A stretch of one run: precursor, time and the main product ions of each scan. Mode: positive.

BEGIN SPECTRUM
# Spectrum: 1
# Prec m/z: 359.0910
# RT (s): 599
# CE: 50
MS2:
191.040:100; 280.517:5
END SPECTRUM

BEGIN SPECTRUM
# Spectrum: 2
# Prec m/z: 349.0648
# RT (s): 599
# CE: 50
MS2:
116.001:23; 116.985:16; 159.006:100; 200.032:14
END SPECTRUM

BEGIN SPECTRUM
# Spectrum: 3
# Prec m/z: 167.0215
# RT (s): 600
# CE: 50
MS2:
42.006:58; 63.161:43; 84.960:100; 95.660:43
END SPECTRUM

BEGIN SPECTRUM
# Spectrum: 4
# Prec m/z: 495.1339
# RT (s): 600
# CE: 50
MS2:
67.765:68; 91.440:69; 159.006:100; 228.341:67; 249.655:72
END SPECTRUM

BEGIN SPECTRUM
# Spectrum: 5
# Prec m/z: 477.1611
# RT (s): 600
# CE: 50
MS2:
62.848:79; 250.218:100; 462.877:85
END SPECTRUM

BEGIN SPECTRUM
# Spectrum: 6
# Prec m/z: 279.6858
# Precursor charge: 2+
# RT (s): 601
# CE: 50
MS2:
78.076:18; 84.081:34; 94.589:23; 120.081:37; 183.148:32; 206.153:49; 279.686:100; 356.780:22;
365.853:21; 510.406:19
END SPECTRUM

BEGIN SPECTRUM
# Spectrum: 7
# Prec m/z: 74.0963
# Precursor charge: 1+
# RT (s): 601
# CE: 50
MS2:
46.065:10; 74.096:100
END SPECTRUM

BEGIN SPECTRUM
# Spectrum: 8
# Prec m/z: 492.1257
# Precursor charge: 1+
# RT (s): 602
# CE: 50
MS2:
128.988:100; 251.150:48; 254.974:54; 276.108:60
END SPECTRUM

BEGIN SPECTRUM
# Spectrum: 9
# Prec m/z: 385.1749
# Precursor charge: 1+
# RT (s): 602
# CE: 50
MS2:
50.843:17; 70.339:19; 72.345:17; 130.049:36; 138.206:19; 239.105:100; 312.332:19
END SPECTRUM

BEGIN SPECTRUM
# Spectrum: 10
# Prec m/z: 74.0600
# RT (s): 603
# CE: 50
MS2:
46.065:100; 74.060:7
END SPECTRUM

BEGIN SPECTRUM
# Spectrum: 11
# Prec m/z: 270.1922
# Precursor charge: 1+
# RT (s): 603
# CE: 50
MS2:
59.149:88; 59.616:86; 72.890:100; 152.897:85
END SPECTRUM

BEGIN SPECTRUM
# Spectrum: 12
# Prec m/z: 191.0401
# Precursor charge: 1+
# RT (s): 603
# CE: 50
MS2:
60.081:17; 104.071:12; 173.030:11; 191.040:100
END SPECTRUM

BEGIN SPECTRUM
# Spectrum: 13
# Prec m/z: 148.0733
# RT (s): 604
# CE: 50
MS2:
42.042:1; 56.050:2; 57.053:2; 84.044:39; 85.048:100; 102.055:2; 102.074:4; 103.059:3;
130.050:4; 131.053:56
END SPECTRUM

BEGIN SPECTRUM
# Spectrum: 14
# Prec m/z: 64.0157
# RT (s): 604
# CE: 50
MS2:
40.598:100; 60.733:86
END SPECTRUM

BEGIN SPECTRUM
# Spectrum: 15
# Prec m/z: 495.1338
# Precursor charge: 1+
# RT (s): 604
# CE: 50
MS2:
292.866:74; 312.141:78; 410.352:95; 427.104:100
END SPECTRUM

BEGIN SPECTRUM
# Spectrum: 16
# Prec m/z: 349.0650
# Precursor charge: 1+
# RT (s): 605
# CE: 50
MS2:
116.001:30; 135.146:11; 159.006:100
END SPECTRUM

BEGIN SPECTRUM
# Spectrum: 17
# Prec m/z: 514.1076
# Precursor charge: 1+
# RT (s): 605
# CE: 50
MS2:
113.987:62; 184.160:67; 196.974:82; 369.046:100
END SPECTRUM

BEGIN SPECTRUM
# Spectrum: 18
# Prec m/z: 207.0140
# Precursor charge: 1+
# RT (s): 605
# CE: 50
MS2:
72.342:96; 77.333:100; 106.810:87
END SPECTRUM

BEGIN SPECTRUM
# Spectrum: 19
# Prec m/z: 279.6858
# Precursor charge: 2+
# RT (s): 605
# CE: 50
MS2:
59.296:16; 84.081:39; 107.607:17; 107.616:17; 120.082:20; 147.382:21; 169.591:17; 183.150:46;
206.152:52; 279.685:100
END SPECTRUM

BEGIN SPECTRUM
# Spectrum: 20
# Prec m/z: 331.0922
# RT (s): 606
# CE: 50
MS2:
124.008:64; 142.018:84; 203.035:100; 291.936:64
END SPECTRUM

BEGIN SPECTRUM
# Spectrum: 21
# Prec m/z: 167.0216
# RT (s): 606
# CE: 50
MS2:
45.936:20; 50.715:20; 67.158:22; 84.960:100
END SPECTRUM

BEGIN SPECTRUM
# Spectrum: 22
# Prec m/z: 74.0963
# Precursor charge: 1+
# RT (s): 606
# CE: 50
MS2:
46.065:11; 74.096:100
END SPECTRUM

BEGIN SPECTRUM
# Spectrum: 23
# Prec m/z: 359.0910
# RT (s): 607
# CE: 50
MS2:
95.916:20; 133.121:20; 174.994:19; 191.041:100
END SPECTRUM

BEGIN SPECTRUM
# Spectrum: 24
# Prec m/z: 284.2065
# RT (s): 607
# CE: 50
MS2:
62.598:99; 78.475:100; 97.399:91; 220.192:81
END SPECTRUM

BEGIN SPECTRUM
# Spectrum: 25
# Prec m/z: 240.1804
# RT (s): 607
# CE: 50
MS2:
53.785:81; 94.623:94; 134.667:100; 182.470:99
END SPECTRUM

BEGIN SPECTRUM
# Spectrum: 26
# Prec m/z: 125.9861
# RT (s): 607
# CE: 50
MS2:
51.917:11; 80.049:11; 108.044:100
END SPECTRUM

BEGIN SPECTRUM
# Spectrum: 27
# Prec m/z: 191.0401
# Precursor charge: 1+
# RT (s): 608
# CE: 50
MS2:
47.113:44; 50.129:39; 60.081:72; 60.230:39; 104.070:71; 191.041:100
END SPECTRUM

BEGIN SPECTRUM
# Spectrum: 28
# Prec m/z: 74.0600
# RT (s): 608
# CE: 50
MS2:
46.065:100; 74.060:6
END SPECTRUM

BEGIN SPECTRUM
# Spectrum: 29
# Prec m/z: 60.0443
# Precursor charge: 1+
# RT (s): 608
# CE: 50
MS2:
42.034:2; 43.018:37; 54.051:1; 60.044:100
END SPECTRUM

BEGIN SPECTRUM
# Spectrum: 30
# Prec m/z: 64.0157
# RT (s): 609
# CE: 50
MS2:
40.836:100
END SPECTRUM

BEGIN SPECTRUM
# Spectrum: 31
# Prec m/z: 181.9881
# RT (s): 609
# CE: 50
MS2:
97.076:55; 98.096:37; 111.092:42; 139.123:100
END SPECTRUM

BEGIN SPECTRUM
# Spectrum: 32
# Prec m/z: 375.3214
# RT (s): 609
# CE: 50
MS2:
72.445:83; 99.058:87; 101.707:85; 179.738:100; 280.765:92; 301.946:96
END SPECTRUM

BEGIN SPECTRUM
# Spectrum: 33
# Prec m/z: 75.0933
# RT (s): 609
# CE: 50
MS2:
46.065:100; 46.316:20; 47.062:24; 47.068:70; 50.712:18; 55.483:18; 58.397:17; 69.423:20
END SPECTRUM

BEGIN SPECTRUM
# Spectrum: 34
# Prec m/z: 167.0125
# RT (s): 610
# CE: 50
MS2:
41.408:13; 44.797:13; 51.453:14; 53.801:15; 74.567:15; 84.960:100; 140.297:15
END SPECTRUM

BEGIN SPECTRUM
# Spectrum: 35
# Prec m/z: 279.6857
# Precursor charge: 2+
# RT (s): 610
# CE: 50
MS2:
63.479:32; 73.481:32; 77.479:33; 87.660:31; 104.107:39; 123.284:29; 134.709:29; 137.934:34;
138.093:34; 188.554:33; 206.152:68; 221.019:71; 268.552:28; 279.686:100
END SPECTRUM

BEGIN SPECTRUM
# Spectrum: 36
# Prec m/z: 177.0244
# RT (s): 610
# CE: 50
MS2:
48.963:40; 66.969:38; 159.998:58; 177.025:100
END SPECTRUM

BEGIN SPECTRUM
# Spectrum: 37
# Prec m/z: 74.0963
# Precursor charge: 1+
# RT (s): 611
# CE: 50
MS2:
46.065:11; 74.096:100
END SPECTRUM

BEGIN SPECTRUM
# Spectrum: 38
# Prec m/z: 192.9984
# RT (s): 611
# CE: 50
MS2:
90.788:96; 91.183:98; 91.943:93; 93.103:97; 94.463:92; 100.185:91; 108.291:100
END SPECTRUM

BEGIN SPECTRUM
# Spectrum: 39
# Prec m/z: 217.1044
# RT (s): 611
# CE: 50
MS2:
50.130:47; 54.567:45; 58.663:43; 182.331:60; 198.129:48; 217.105:100
END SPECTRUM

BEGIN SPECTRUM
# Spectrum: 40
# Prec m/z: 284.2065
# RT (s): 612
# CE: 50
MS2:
59.144:47; 63.182:46; 85.360:46; 86.097:100; 125.000:74; 126.358:46; 247.472:47
END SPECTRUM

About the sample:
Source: Homo sapiens (uninfected)
Instrument: Thermo Orbitrap Exploris 240
This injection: health: uninfected; time: 12 h; dose: 41 µM; material: red blood cells; chromatography: HILIC; Atlantis Premier BEH Z-HILIC (100 x 2.1mm, 1.7um)
Project: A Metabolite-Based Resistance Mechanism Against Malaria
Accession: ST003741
